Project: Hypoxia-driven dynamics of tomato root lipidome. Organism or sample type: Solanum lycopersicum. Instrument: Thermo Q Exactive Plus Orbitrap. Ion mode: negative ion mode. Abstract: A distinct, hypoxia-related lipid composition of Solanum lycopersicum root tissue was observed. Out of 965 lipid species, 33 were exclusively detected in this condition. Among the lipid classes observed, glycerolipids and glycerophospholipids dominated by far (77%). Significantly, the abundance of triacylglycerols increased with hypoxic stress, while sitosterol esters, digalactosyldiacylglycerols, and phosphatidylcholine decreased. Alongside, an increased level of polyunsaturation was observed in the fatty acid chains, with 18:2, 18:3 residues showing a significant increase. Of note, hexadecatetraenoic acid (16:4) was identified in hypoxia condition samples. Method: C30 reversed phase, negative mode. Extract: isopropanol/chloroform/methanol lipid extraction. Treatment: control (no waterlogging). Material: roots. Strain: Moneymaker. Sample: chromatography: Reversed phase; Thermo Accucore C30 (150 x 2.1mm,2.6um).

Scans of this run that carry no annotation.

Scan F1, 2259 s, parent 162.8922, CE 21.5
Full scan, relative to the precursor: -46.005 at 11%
# MZ,norm. int.
53.0106,170
75.8853,186
91.1148,185
101.9227,249
118.9912,289
119.0489,351
162.8923,10000

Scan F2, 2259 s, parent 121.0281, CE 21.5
# MZ,norm. int.
70.9400,634
70.9443,1487
107.1037,289
121.0281,10000

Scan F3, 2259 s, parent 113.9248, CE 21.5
# MZ,norm. int.
57.0330,374
59.0487,545
68.9942,10000
69.9975,8525
97.9301,310
113.9248,2251

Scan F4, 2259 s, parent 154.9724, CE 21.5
# MZ,norm. int.
50.9642,211
58.9899,1002
60.9855,3606
68.9941,1956
111.0803,385
112.9841,10000
154.9722,253

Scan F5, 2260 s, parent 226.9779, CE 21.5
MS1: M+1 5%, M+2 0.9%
# MZ,norm. int.
68.9942,758
112.9841,10000

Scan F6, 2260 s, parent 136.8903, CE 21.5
# MZ,norm. int.
93.0331,1705
93.0442,1443
136.8905,10000

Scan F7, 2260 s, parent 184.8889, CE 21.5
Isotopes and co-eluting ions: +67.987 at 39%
# MZ,norm. int.
140.8986,8101
141.0907,3755
156.8936,10000
184.8888,2283

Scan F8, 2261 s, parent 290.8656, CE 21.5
# MZ,norm. int.
70.9589,208
70.9631,306
164.8880,1132
258.8755,10000
290.8653,305

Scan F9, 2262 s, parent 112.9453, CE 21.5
# MZ,norm. int.
68.9942,10000

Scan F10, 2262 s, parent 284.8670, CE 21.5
# MZ,norm. int.
112.9843,1522
158.8893,778
252.8768,10000
284.8667,408

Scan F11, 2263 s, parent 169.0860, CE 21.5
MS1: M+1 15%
# MZ,norm. int.
70.9239,4087
71.0484,1348
125.0958,10000
132.0041,669
169.0860,3696

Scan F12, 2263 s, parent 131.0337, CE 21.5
# MZ,norm. int.
85.9018,2981
87.0436,9448
99.9240,5137
113.9247,10000
120.9712,3254
131.0338,6626

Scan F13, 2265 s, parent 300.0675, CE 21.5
# MZ,norm. int.
60.0357,511
68.9546,651
86.0765,479
112.9842,10000
187.9407,2487
231.9324,1199
243.9289,656
255.9285,1216
263.8921,594
275.1096,605

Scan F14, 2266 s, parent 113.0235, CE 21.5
# MZ,norm. int.
68.9942,10000

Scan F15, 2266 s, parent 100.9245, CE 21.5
# MZ,norm. int.
71.0363,349
71.9073,357
93.0038,334
100.9244,10000

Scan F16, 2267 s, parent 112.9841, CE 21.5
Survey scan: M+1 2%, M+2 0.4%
# MZ,norm. int.
68.9942,10000
112.9841,1022

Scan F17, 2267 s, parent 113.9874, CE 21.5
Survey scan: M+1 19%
# MZ,norm. int.
57.0328,263
59.0486,490
68.9942,10000
69.9975,8433
113.9874,1925

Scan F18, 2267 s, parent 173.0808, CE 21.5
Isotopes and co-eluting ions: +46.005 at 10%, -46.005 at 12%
# MZ,norm. int.
78.9530,541
111.0802,4968
112.9841,867
129.8782,497
156.8936,740
173.0809,10000

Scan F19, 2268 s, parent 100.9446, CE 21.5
# MZ,norm. int.
99.9242,3501
100.9244,5078
100.9320,10000
100.9445,9116

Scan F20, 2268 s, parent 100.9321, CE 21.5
# MZ,norm. int.
99.9242,2917
100.9244,5278
100.9320,10000
100.9445,9194

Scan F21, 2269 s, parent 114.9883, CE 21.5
# MZ,norm. int.
68.9942,10000
97.9296,1579
99.9243,6972
114.9884,1164

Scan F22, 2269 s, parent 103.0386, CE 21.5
# MZ,norm. int.
57.0330,10000
59.0485,3015
103.0382,2202

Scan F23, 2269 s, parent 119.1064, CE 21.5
# MZ,norm. int.
61.9867,6627
84.9795,2513
100.9241,10000
101.9224,3759

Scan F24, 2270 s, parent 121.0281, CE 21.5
# MZ,norm. int.
71.0146,1331
71.0187,665
94.0280,441
121.0281,10000

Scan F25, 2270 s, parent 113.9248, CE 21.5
# MZ,norm. int.
57.0330,240
59.0487,576
68.9942,10000
69.9975,8989
97.9299,380
113.9248,2407

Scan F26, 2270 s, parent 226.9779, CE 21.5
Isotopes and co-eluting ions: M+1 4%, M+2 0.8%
# MZ,norm. int.
68.9942,813
112.9841,10000

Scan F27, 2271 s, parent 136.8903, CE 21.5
# MZ,norm. int.
54.9789,335
72.0313,311
93.0330,1467
93.0442,1232
107.9033,385
136.8904,10000

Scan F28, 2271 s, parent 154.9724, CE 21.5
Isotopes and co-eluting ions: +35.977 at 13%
# MZ,norm. int.
58.9899,1115
60.9856,2769
68.9942,1631
101.0372,225
111.0434,214
111.0801,371
112.9841,10000
154.9726,267

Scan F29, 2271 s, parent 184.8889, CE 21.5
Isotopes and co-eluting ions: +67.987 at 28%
# MZ,norm. int.
140.8987,7139
141.0909,4006
156.8936,10000
180.9519,582
184.8888,2374

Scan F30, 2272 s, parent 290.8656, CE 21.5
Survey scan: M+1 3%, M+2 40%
# MZ,norm. int.
164.8880,836
258.8755,10000
290.8661,300
